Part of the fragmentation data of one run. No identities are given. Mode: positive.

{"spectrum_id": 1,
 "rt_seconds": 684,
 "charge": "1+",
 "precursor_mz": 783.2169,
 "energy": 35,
 "peaks": {"684.4334": 1.00}}

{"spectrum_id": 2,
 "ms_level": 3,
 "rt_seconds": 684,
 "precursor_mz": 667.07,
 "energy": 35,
 "peaks": {"486.8558": 1.00,"451.1985": 0.38,"176.2007": 0.78}}

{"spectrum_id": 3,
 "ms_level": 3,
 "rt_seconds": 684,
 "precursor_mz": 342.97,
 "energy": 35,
 "peaks": {"324.8652": 1.00}}

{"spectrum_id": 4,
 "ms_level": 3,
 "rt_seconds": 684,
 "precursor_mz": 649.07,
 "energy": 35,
 "peaks": {"324.9095": 1.00}}

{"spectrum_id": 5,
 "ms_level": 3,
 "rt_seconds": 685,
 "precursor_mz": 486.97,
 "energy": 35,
 "peaks": {"415.7179": 0.29,"281.1261": 1.00}}

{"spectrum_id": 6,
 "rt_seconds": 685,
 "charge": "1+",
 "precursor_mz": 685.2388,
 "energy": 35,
 "peaks": {"668.0842": 0.01,"666.9289": 1.00,"666.2199": 0.11,"649.0511": 0.29,"648.3392": 0.03,"504.8996": 0.28,"486.8389": 0.23,"342.8926": 0.74,"324.8816": 0.26,"306.9807": 0.01}}

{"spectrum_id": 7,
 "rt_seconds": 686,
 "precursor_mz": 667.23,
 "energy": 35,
 "peaks": {"648.9797": 1.00,"505.1439": 0.12,"504.4713": 0.13,"486.7862": 0.75,"469.1352": 0.01,"468.4862": 0.03,"451.1747": 0.01,"343.0425": 0.24,"324.9756": 0.53,"324.3300": 0.06,"307.0867": 0.01}}

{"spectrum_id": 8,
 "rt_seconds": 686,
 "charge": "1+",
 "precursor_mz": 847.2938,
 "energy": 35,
 "peaks": {"666.8610": 0.58,"526.9842": 1.00}}

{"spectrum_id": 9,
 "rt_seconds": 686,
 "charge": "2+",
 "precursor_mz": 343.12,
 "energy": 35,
 "peaks": {"324.9684": 1.00,"307.0197": 0.03,"289.0860": 0.03,"180.8823": 0.05,"162.9507": 0.08,"145.0767": 0.01}}

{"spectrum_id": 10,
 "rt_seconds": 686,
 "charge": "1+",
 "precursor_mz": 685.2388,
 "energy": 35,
 "peaks": {"669.2446": 0.40,"651.0336": 0.08,"506.9997": 0.26,"344.7831": 1.00,"342.7294": 0.17,"327.1782": 0.35,"324.9916": 0.19}}

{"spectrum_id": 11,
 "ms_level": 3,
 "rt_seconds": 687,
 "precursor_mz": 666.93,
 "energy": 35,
 "peaks": {"355.4588": 0.69,"290.7871": 1.00}}

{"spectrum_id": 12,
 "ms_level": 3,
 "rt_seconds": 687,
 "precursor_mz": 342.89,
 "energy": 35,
 "peaks": {"209.5849": 1.00}}

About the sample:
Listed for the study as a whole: food metagenome, blank sample
Mass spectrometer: LTQ-FT (Thermo Fisher Scientific)
This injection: food: Lactic acid bacteria beverages; organism: food metagenome
Project: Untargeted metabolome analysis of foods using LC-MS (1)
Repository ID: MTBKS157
